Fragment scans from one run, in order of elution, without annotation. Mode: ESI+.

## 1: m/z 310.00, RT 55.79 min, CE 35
Product m/z	Rel. Int.
177.01	62
202.06	78
204.05	185
209.09	61
244.15	298
245.24	65
246.05	585
246.99	76
267.91	474
281.96	999

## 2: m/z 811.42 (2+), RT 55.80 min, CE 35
Product m/z	Rel. Int.
666.55	95
679.83	145
680.46	545
722.66	130
736.67	999
737.44	242
788.52	186
793.40	105
1164.43	85
1165.47	144

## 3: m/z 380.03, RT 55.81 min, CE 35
Product m/z	Rel. Int.
311.89	999

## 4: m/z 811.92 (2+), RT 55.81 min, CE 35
Product m/z	Rel. Int.
666.69	140
680.19	219
680.92	400
723.51	112
737.14	999
737.93	159
788.99	194
793.96	101
1165.49	93
1166.46	127

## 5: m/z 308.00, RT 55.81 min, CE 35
Product m/z	Rel. Int.
175.07	116
202.01	297
208.13	77
209.20	110
244.09	879
245.16	130
266.00	483
280.10	999

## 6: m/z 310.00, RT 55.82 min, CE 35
Product m/z	Rel. Int.
177.10	69
202.04	99
203.99	186
208.19	55
209.16	63
244.03	273
245.99	639
247.18	86
267.98	514
281.98	999

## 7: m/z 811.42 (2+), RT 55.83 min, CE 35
Product m/z	Rel. Int.
666.58	130
680.18	411
680.86	142
722.78	146
736.32	132
737.00	999
788.40	174
793.56	82
1164.61	81
1165.56	143

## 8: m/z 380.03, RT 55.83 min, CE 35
Product m/z	Rel. Int.
311.89	999

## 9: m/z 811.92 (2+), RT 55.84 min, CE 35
Product m/z	Rel. Int.
680.21	300
680.83	495
681.48	139
723.33	184
736.87	723
737.56	999
788.96	327
794.04	156
1165.52	163
1166.53	204

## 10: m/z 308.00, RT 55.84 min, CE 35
Product m/z	Rel. Int.
175.03	81
202.05	279
208.18	71
209.21	84
244.04	739
245.10	117
265.91	426
280.01	999

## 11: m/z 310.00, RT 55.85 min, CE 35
Product m/z	Rel. Int.
177.08	52
202.00	81
204.06	197
209.08	65
244.06	309
245.09	68
246.07	638
247.15	79
268.03	551
282.00	999

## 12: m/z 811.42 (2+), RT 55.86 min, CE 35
Product m/z	Rel. Int.
666.11	110
680.36	622
722.80	119
736.84	999
737.54	236
788.60	193
793.59	103
1164.40	84
1165.53	176
1222.57	78

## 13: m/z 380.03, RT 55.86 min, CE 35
Product m/z	Rel. Int.
311.85	999

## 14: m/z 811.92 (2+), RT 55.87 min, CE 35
Product m/z	Rel. Int.
666.79	88
680.67	558
723.54	138
728.65	88
736.67	336
737.45	999
788.94	257
794.10	158
1165.48	147
1166.52	167

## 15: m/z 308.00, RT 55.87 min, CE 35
Product m/z	Rel. Int.
174.95	69
202.10	283
208.20	63
209.09	94
244.03	874
245.15	129
266.02	519
280.06	999

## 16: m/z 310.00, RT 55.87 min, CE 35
Product m/z	Rel. Int.
177.11	57
202.10	81
204.08	185
209.13	58
244.06	271
245.04	68
246.06	612
247.09	66
267.97	521
282.01	999

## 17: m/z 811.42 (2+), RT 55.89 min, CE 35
Product m/z	Rel. Int.
666.11	255
680.09	831
680.93	123
722.61	214
736.33	876
737.00	999
788.12	303
1065.42	115
1164.49	251
1165.51	189

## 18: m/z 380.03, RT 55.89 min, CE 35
Product m/z	Rel. Int.
311.93	999

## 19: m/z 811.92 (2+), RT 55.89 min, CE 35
Product m/z	Rel. Int.
666.96	127
680.12	254
680.93	449
723.58	116
736.66	331
737.45	999
788.92	225
793.83	85
1165.61	108
1166.59	140

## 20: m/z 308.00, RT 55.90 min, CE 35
Product m/z	Rel. Int.
175.04	88
202.03	293
208.09	61
209.19	105
244.09	833
245.05	122
265.93	493
279.97	999

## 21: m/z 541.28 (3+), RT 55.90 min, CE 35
Product m/z	Rel. Int.
491.36	109
509.75	139
680.13	102
736.50	999
737.48	100

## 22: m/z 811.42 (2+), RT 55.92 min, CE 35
Product m/z	Rel. Int.
666.50	124
680.20	397
680.97	112
722.78	130
736.90	999
788.32	144
789.06	83
793.73	102
1165.47	143
1222.54	70

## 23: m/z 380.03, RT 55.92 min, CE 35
Product m/z	Rel. Int.
311.86	999

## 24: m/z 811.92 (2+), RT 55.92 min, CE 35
Product m/z	Rel. Int.
666.11	90
666.91	173
680.17	355
680.94	537
723.52	164
736.85	521
737.49	999
788.76	293
1165.59	141
1166.55	151

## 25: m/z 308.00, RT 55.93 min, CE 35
Product m/z	Rel. Int.
175.09	85
202.03	311
208.17	70
209.21	85
244.04	946
245.13	138
265.98	485
280.00	999

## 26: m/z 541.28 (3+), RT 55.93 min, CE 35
Product m/z	Rel. Int.
481.83	44
491.26	266
497.99	126
509.67	194
525.77	110
582.83	42
626.27	42
679.96	80
736.29	999
736.91	756

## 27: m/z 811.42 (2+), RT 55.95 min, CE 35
Product m/z	Rel. Int.
666.29	135
680.16	461
680.90	133
722.76	117
736.88	999
788.28	122
793.71	83
1164.54	101
1165.54	170
1222.54	60

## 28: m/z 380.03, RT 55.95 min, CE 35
Product m/z	Rel. Int.
311.90	999

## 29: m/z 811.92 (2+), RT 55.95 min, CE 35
Product m/z	Rel. Int.
666.13	82
666.90	136
680.09	250
680.95	462
723.37	176
736.66	359
737.43	999
788.98	300
1165.45	129
1166.51	145

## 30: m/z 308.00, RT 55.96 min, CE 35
Product m/z	Rel. Int.
175.10	79
201.98	265
208.12	81
209.18	89
244.05	876
245.12	150
266.00	480
280.02	999

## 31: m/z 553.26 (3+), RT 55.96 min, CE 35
Product m/z	Rel. Int.
425.92	403
538.38	381
541.86	689
575.47	495
632.02	982
676.42	457
690.22	999
691.03	950
701.29	346
733.01	542

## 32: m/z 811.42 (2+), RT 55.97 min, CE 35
Product m/z	Rel. Int.
666.20	99
680.20	412
680.82	120
722.75	124
728.13	71
736.88	999
788.49	216
793.56	93
1066.55	74
1165.54	169

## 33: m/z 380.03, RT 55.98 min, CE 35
Product m/z	Rel. Int.
309.99	64
311.26	333
312.00	999

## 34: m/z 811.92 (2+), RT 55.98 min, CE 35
Product m/z	Rel. Int.
666.67	168
680.21	233
680.85	385
681.51	109
723.54	115
736.64	352
737.43	999
789.00	247
1165.54	128
1166.53	156

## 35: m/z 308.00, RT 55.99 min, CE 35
Product m/z	Rel. Int.
175.10	111
202.05	311
208.18	51
209.11	92
244.04	818
245.12	154
265.97	521
280.06	999

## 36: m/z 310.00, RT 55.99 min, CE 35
Product m/z	Rel. Int.
202.04	84
204.02	170
208.08	55
209.09	69
244.09	303
245.24	70
246.06	551
247.10	97
267.88	510
282.01	999

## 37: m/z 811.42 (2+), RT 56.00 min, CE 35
Product m/z	Rel. Int.
666.22	195
679.81	125
680.46	519
722.83	194
736.75	999
737.49	374
788.43	205
793.59	131
1164.47	82
1165.46	181

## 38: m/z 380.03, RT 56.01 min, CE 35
Product m/z	Rel. Int.
311.93	999

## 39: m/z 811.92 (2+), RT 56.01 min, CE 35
Product m/z	Rel. Int.
666.60	153
680.16	214
680.90	422
723.58	87
737.14	999
737.94	182
788.98	192
794.04	84
1165.56	84
1166.55	137

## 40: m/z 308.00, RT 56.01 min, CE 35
Product m/z	Rel. Int.
175.05	83
201.99	260
208.09	80
209.15	65
244.02	822
245.09	120
265.92	504
280.07	999

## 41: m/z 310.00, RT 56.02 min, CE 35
Product m/z	Rel. Int.
177.00	73
202.04	115
204.07	213
209.11	59
244.03	274
245.14	58
246.04	572
247.13	96
268.00	491
281.99	999

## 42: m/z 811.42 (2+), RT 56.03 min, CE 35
Product m/z	Rel. Int.
666.24	118
680.16	443
680.93	176
722.86	89
736.77	999
737.56	317
788.34	147
793.47	69
1164.47	85
1165.54	174

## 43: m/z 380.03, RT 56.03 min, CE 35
Product m/z	Rel. Int.
311.89	999

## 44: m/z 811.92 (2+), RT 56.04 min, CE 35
Product m/z	Rel. Int.
666.54	196
680.19	334
680.91	470
723.19	169
736.82	496
737.52	999
788.96	332
794.11	127
1165.46	131
1166.54	136

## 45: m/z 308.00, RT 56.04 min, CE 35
Product m/z	Rel. Int.
175.13	95
202.03	302
208.07	51
209.20	78
244.09	866
245.18	116
265.94	447
279.99	999

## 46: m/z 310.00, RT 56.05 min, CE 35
Product m/z	Rel. Int.
177.11	61
202.02	79
203.97	198
209.11	74
244.06	299
245.17	71
246.07	550
247.14	76
268.03	500
281.96	999

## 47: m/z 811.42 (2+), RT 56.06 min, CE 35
Product m/z	Rel. Int.
666.19	126
680.15	453
680.96	211
722.84	138
736.44	234
737.16	999
788.49	207
793.58	88
1164.60	98
1165.54	175

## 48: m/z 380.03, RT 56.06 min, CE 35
Product m/z	Rel. Int.
311.91	999

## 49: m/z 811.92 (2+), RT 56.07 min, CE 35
Product m/z	Rel. Int.
666.25	115
680.56	648
681.43	124
723.40	121
736.77	492
737.52	999
788.79	187
794.17	148
1165.61	107
1166.53	160

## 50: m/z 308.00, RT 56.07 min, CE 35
Product m/z	Rel. Int.
175.06	87
180.12	41
201.96	299
208.08	68
209.08	110
244.01	855
245.10	117
266.01	539
280.01	999

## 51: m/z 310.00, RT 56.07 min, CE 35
Product m/z	Rel. Int.
177.12	59
202.12	86
204.08	185
208.07	56
244.12	288
245.35	71
246.10	625
247.18	76
268.00	521
282.00	999

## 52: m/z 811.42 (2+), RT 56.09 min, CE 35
Product m/z	Rel. Int.
666.38	111
680.22	464
680.95	121
722.73	129
727.99	61
736.88	999
788.53	187
793.58	67
1164.71	59
1165.53	120

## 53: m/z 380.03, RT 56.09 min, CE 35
Product m/z	Rel. Int.
311.89	999

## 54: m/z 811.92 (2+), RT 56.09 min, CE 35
Product m/z	Rel. Int.
680.28	439
681.01	637
723.25	122
736.69	450
737.39	999
738.11	227
789.02	334
794.11	157
1165.53	131
1166.54	196

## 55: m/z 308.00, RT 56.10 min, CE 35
Product m/z	Rel. Int.
175.04	83
202.05	265
208.06	53
209.06	92
244.06	845
245.06	136
266.02	547
280.02	999

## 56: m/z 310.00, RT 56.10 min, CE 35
Product m/z	Rel. Int.
177.02	53
202.12	99
204.13	187
209.13	67
244.12	306
245.32	44
246.03	595
247.13	64
267.98	489
281.99	999

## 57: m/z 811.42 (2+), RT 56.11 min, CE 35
Product m/z	Rel. Int.
666.15	114
680.17	478
680.82	145
723.00	179
736.79	999
737.48	331
788.28	135
793.73	89
1165.55	189
1222.45	94

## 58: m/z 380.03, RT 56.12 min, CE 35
Product m/z	Rel. Int.
311.84	999

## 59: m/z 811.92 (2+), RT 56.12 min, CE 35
Product m/z	Rel. Int.
667.01	97
680.14	149
680.92	345
723.35	108
737.14	999
738.00	130
788.96	207
794.16	109
1165.59	95
1166.58	119

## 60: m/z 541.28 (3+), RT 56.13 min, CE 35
Product m/z	Rel. Int.
491.29	142
509.59	65
525.57	43
736.49	999

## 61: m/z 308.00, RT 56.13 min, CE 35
Product m/z	Rel. Int.
175.08	77
202.06	302
208.10	67
209.19	82
244.11	861
245.18	122
266.02	465
280.07	999

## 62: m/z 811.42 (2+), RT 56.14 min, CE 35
Product m/z	Rel. Int.
666.49	96
680.19	369
680.97	190
722.80	96
736.89	999
737.93	69
788.52	170
793.58	61
1164.50	67
1165.45	169

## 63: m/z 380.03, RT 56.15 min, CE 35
Product m/z	Rel. Int.
311.89	999

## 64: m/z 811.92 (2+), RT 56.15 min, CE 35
Product m/z	Rel. Int.
666.87	90
680.11	238
680.96	460
723.53	119
728.42	90
736.70	344
737.44	999
788.96	216
1165.50	129
1166.50	138

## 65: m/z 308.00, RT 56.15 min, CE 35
Product m/z	Rel. Int.
174.99	87
202.10	279
208.08	63
209.20	90
244.07	876
245.10	135
265.98	431
280.09	999

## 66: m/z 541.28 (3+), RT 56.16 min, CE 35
Product m/z	Rel. Int.
491.41	154
497.86	45
509.63	85
525.41	46
679.94	58
736.47	999
737.33	59

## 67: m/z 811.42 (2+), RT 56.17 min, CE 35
Product m/z	Rel. Int.
666.18	166
680.17	349
680.85	102
722.77	101
736.98	999
788.47	195
793.61	101
1066.41	67
1164.56	70
1165.53	157

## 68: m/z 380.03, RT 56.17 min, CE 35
Product m/z	Rel. Int.
311.93	999

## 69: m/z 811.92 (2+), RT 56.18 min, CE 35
Product m/z	Rel. Int.
666.92	101
680.13	219
680.90	525
723.48	195
736.79	385
737.50	999
788.94	270
794.20	121
1165.54	143
1166.48	145

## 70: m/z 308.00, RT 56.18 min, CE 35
Product m/z	Rel. Int.
175.08	81
180.13	54
202.01	299
208.14	66
209.19	84
238.00	56
244.05	879
245.16	135
266.00	511
280.08	999

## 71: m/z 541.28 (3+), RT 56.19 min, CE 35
Product m/z	Rel. Int.
491.44	93
509.61	84
525.57	64
680.34	51
736.53	999
737.43	91

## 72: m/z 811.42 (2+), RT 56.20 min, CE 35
Product m/z	Rel. Int.
666.36	132
680.20	542
680.94	193
722.76	161
736.75	999
737.43	301
788.30	175
1164.66	124
1165.55	213
1222.52	86

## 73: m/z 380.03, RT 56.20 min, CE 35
Product m/z	Rel. Int.
311.94	999

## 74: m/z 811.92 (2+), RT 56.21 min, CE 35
Product m/z	Rel. Int.
680.26	317
680.98	354
723.45	117
736.28	150
737.22	999
737.93	234
788.97	239
794.09	119
1165.49	121
1166.48	140

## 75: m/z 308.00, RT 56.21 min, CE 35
Product m/z	Rel. Int.
174.96	96
180.10	45
202.08	294
208.07	83
209.11	90
244.07	974
245.09	127
265.96	553
279.97	999

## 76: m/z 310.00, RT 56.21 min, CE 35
Product m/z	Rel. Int.
177.09	54
202.05	92
204.08	206
209.09	56
244.06	260
245.08	83
246.05	569
247.13	81
267.95	535
281.96	999

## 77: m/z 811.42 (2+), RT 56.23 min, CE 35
Product m/z	Rel. Int.
666.14	98
680.17	385
680.99	110
722.74	140
736.89	999
788.45	173
794.00	78
1164.60	87
1165.49	127
1222.53	64

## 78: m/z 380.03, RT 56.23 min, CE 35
Product m/z	Rel. Int.
311.17	184
311.98	999

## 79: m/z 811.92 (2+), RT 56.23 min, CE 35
Product m/z	Rel. Int.
666.96	144
680.17	300
680.96	499
723.16	192
736.86	737
737.58	999
788.78	239
794.17	114
1165.51	117
1166.55	191

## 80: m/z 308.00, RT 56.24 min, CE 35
Product m/z	Rel. Int.
175.13	76
202.04	277
208.12	89
209.19	86
244.11	887
245.09	106
265.97	491
279.96	999

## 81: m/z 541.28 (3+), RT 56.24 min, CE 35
Product m/z	Rel. Int.
491.31	97
509.70	81
525.79	44
679.93	50
736.50	999

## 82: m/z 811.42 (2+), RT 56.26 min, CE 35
Product m/z	Rel. Int.
666.55	137
680.20	460
680.92	168
722.78	123
736.37	202
737.03	999
788.24	147
1164.56	94
1165.48	178
1222.49	101

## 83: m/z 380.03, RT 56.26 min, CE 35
Product m/z	Rel. Int.
310.16	45
311.20	201
311.98	999

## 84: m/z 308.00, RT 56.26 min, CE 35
Product m/z	Rel. Int.
174.97	101
202.08	247
208.19	72
209.23	99
244.04	877
245.02	137
265.91	524
279.97	999

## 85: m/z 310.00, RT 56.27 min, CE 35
Product m/z	Rel. Int.
177.04	55
202.03	89
204.09	150
209.21	54
244.04	251
245.24	74
246.09	585
247.16	91
267.95	526
281.95	999

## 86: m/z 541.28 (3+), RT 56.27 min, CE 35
Product m/z	Rel. Int.
491.36	87
509.57	99
736.51	999
737.35	74

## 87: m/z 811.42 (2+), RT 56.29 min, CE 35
Product m/z	Rel. Int.
666.37	82
680.15	398
680.95	145
722.73	73
736.89	999
737.84	72
789.06	67
793.67	79
1164.48	63
1165.55	187

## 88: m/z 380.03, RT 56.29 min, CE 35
Product m/z	Rel. Int.
311.93	999

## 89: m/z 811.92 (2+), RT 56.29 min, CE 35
Product m/z	Rel. Int.
667.10	118
680.56	684
723.16	167
736.65	389
737.43	999
788.80	191
794.06	147
1067.52	75
1165.60	97
1166.54	151

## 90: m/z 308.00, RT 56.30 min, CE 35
Product m/z	Rel. Int.
175.15	94
202.00	282
208.11	64
209.10	98
244.04	827
245.05	128
265.97	504
279.98	999

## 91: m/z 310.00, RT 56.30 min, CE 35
Product m/z	Rel. Int.
176.95	75
202.00	97
204.08	195
209.09	67
244.08	284
245.29	93
246.09	577
247.07	81
267.95	530
281.96	999

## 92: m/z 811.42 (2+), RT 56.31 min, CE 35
Product m/z	Rel. Int.
666.44	123
679.78	154
680.45	487
723.01	139
736.69	999
737.46	264
788.25	163
793.59	108
1164.54	133
1165.51	172

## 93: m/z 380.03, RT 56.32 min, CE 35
Product m/z	Rel. Int.
311.87	999

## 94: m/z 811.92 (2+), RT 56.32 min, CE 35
Product m/z	Rel. Int.
666.98	141
680.16	231
680.79	332
723.23	205
736.63	344
737.41	999
788.96	263
794.14	120
1165.48	126
1166.56	127

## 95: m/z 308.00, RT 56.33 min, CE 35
Product m/z	Rel. Int.
175.06	98
180.19	58
202.11	308
208.12	91
209.22	96
238.04	59
244.10	951
245.17	126
265.99	535
280.13	999

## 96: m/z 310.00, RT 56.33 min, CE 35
Product m/z	Rel. Int.
177.09	59
201.99	100
204.07	206
209.08	60
244.13	272
245.16	80
246.10	549
247.15	77
268.02	561
281.96	999

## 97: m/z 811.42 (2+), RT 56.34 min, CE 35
Product m/z	Rel. Int.
666.40	59
680.36	486
722.74	110
736.91	999
737.90	73
788.87	114
793.69	85
1066.49	74
1165.54	163
1222.58	91

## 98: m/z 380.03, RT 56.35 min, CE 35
Product m/z	Rel. Int.
311.91	999

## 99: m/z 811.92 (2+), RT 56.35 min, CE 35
Product m/z	Rel. Int.
666.73	156
680.17	288
680.95	568
723.56	147
736.81	553
737.51	999
788.93	297
794.20	156
1165.50	126
1166.50	148

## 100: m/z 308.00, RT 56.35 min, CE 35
Product m/z	Rel. Int.
175.07	76
202.12	306
208.09	79
209.13	88
244.07	835
245.04	123
265.95	508
280.10	999

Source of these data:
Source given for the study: Spinacia oleracea
MS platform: LTQ-FT (Thermo Fisher Scientific)
Run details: cultivar: Kurohaminstarland; tissue: leaf; organism: Spinacia oleracea
Data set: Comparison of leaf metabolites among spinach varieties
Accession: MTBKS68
